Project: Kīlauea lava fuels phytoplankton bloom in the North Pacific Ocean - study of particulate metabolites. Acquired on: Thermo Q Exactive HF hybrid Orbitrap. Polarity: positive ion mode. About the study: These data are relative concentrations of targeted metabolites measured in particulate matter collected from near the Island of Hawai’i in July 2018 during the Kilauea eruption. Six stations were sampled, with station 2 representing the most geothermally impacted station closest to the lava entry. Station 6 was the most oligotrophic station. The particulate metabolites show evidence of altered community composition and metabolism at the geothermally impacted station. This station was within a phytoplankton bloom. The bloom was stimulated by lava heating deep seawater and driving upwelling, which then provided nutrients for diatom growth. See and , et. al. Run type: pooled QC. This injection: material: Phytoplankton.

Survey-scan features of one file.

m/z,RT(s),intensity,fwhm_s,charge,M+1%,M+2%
213.983,32,2.6e5,4,1,20,-
227.983,32,2.4e5,3,-,-,-
178.123,32,1.5e5,3,-,-,-
166.943,32,1.5e5,3,-,-,-
169.998,32,1.4e5,3,-,-,-
123.965,32,1.4e5,3,-,-,-
354.033,32,1.3e5,4,-,-,-
126.956,32,1.2e5,3,-,-,-
191.956,32,1.0e5,3,-,-,-
184.961,32,8.8e4,3,-,-,-
255.011,32,7.0e4,3,-,-,-
98.985,32,6.8e4,3,-,-,-
139.982,32,6.6e4,3,-,-,-
160.023,32,6.4e4,3,-,-,-
127.967,32,6.0e4,3,-,-,-
105.954,32,5.6e4,3,-,-,-
229.003,32,4.7e4,3,-,-,-
166.983,32,4.5e4,2,-,-,-
112.976,32,3.7e4,2,-,-,-
130.008,32,5.3e5,2,-,-,-
122.019,32,5.1e5,3,-,-,-
150.014,32,4.5e5,3,-,-,-
130.086,32,1.6e5,3,-,-,-
216.095,32,8.9e4,3,-,-,-
214.070,32,8.1e4,2,-,-,-
102.128,32,5.2e4,3,-,-,-
182.136,33,6.7e4,3,-,-,-
196.017,33,6.4e4,3,-,-,-
194.938,33,4.4e4,2,-,-,-
120.045,33,4.3e4,2,-,-,-
97.029,33,3.0e5,4,-,-,-
111.985,33,2.6e5,3,-,-,-
231.116,33,1.8e5,3,-,-,-
184.003,33,1.2e5,3,-,-,-
133.968,33,1.1e5,3,-,-,-
217.954,33,6.4e4,3,-,-,-
207.925,33,6.0e4,3,-,-,-
104.071,33,5.5e4,3,-,-,-
137.133,33,3.9e4,2,-,-,-
108.045,33,4.1e5,4,-,-,-
173.030,33,3.7e5,3,-,-,-
114.092,33,3.5e5,4,-,-,-
210.058,33,1.7e5,3,-,-,-
216.096,33,1.0e5,2,-,-,-
174.995,33,8.7e4,3,-,-,-
198.011,33,8.0e4,3,-,-,-
215.980,33,7.9e4,3,-,-,-
128.071,33,4.8e4,4,-,-,-
157.086,33,4.7e4,2,-,-,-
168.961,33,4.0e4,3,-,-,-
140.021,33,4.0e4,3,-,-,-
96.003,34,4.2e5,4,-,-,-
100.113,34,2.6e5,4,-,-,-
153.091,34,9.8e4,3,-,-,-
155.107,34,7.7e4,3,-,-,-
135.044,34,7.1e4,3,-,-,-
126.983,34,6.9e4,2,-,-,-
216.054,34,6.4e4,3,-,-,-
188.563,34,5.9e4,3,-,-,-
170.981,34,3.8e4,2,-,-,-
135.992,34,3.7e4,3,-,-,-
144.102,34,3.6e4,3,-,-,-
231.019,34,3.6e4,2,-,-,-
115.076,34,6.5e5,4,1,6,-
129.091,34,5.0e5,4,1,7,-
101.060,34,4.5e5,4,-,-,-
97.065,34,3.9e5,4,-,-,-
113.060,34,3.4e5,4,-,-,-
143.107,34,3.2e5,3,1,10,-
111.081,34,2.8e5,3,-,-,-
139.112,34,2.7e5,3,-,-,-
136.022,34,2.7e5,3,-,-,-
95.086,34,2.0e5,3,-,-,-
153.127,34,1.5e5,3,-,-,-
125.060,34,1.3e5,3,-,-,-
139.075,34,1.2e5,3,-,-,-
260.954,34,1.1e5,3,-,-,-
111.044,34,1.1e5,3,-,-,-
127.112,34,1.1e5,3,-,-,-
135.081,34,1.1e5,3,-,-,-
109.065,34,1.0e5,3,-,-,-
151.112,34,1.0e5,3,-,-,-
137.060,34,8.6e4,3,-,-,-
339.069,34,8.6e4,3,-,-,-
125.024,34,4.4e4,2,-,-,-
123.044,34,3.9e4,2,-,-,-
124.034,34,3.5e4,2,-,-,-
100.076,34,9.0e5,7,1,6,-
148.019,34,6.8e5,2,-,-,-
102.092,34,5.7e5,3,-,-,-
94.066,34,4.6e5,3,-,-,-
102.013,34,4.5e5,4,-,-,-
176.013,34,3.9e5,3,-,-,-
95.019,34,3.7e5,3,-,-,-
127.076,34,2.6e5,3,-,-,-
113.096,34,2.2e5,3,-,-,-
125.096,34,2.0e5,3,-,-,-
109.102,34,1.7e5,3,-,-,-
157.122,34,9.8e4,3,-,-,-
116.071,34,9.2e4,3,-,-,-
